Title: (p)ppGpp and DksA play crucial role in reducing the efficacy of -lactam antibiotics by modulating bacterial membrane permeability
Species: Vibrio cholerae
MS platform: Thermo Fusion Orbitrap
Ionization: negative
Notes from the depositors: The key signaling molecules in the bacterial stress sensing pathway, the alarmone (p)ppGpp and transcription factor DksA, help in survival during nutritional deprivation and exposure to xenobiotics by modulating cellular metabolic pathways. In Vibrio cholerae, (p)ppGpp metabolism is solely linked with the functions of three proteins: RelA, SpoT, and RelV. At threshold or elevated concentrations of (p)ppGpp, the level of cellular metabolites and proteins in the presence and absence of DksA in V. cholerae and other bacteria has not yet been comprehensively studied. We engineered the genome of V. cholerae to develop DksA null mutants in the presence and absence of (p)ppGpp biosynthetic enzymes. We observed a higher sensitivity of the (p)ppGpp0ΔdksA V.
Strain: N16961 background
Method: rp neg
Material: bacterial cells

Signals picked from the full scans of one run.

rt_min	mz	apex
10.48	257.0055	5.1e3
10.51	643.4345	1.8e4
10.51	852.4989	9.9e3
10.51	775.5499	6.0e3
10.51	159.0661	5.8e3
10.51	133.0080	5.3e3
10.54	313.2384	2.8e4
10.54	586.2378	2.3e4
10.54	453.2712	1.9e4
10.54	722.5068	1.5e4
10.54	90.9933	1.1e4
10.54	824.4677	1.1e4
10.54	91.0142	1.0e4
10.54	253.1447	8.7e3
10.54	581.0231	7.6e3
10.54	232.9319	7.1e3
10.54	246.9812	6.9e3
10.54	92.0076	6.2e3
10.54	195.0052	5.1e3
10.54	590.9884	4.9e3
10.54	560.9980	4.8e3
10.54	220.9843	4.5e3
10.57	813.4902	2.9e4
10.57	295.2281	1.4e4
10.57	218.9887	1.1e4
10.57	786.5174	7.8e3
10.57	401.0419	6.7e3
10.57	337.2056	6.1e3
10.57	339.0075	5.9e3
10.57	466.9961	5.7e3
10.57	361.0103	5.0e3
10.60	255.2331	1.5e4
10.60	90.9951	7.7e3
10.60	157.0505	6.1e3
10.60	510.2923	5.8e3
10.60	205.0293	5.4e3
10.60	344.9975	5.0e3
10.63	598.5166	9.2e3
10.63	267.0100	6.3e3
10.63	387.1146	6.0e3
10.63	221.0043	5.7e3
10.63	285.0168	4.6e3
10.66	396.1466	9.9e3
10.66	153.8685	7.9e3
10.66	399.0096	6.9e3
10.69	309.7180	3.0e4
10.69	312.6296	2.8e4
10.69	314.1760	2.5e4
10.69	183.0115	2.4e4
10.69	312.6353	2.1e4
10.69	309.7124	2.1e4
10.69	549.2446	2.0e4
10.69	369.1272	9.7e3
10.69	645.3269	8.7e3
10.69	441.1269	6.6e3
10.69	113.2447	4.1e3
10.72	311.1047	2.6e4
10.72	447.1435	1.8e4
10.72	77.9175	1.4e4
10.72	623.3441	6.8e3
10.75	393.2777	2.9e4
10.75	477.3434	1.8e4
10.75	431.5579	6.8e3
10.78	974.6538	2.6e4
10.78	438.2628	1.6e4
10.78	321.2103	9.4e3
10.78	327.1641	7.8e3
10.78	205.0094	5.0e3
10.81	299.2595	2.2e4
10.81	648.4616	7.9e3
10.81	72.9929	5.6e3
10.81	581.5266	5.1e3
10.81	216.9930	4.2e3
10.84	489.2141	2.2e4
10.84	659.4666	1.4e4
10.84	799.4546	6.9e3
10.84	399.0262	6.2e3
10.84	178.9937	5.6e3
10.84	521.0048	4.6e3
10.84	525.0173	4.4e3
10.87	533.0051	7.6e3
10.87	543.2132	7.3e3
10.87	202.9937	7.2e3
10.87	493.0117	6.4e3
10.87	255.0063	6.3e3
10.87	617.0044	6.2e3
10.87	561.0174	5.9e3
10.87	577.0314	5.6e3
10.87	257.0020	5.5e3
10.87	322.9776	5.0e3
10.90	754.4643	2.9e4
10.90	725.4725	1.9e4
10.90	365.0041	8.6e3
10.90	291.2003	8.6e3
10.90	637.0106	8.5e3
10.90	333.0182	8.2e3
10.90	379.0011	7.7e3
10.90	90.9954	7.2e3
10.90	515.0146	6.9e3
10.90	171.0662	6.3e3
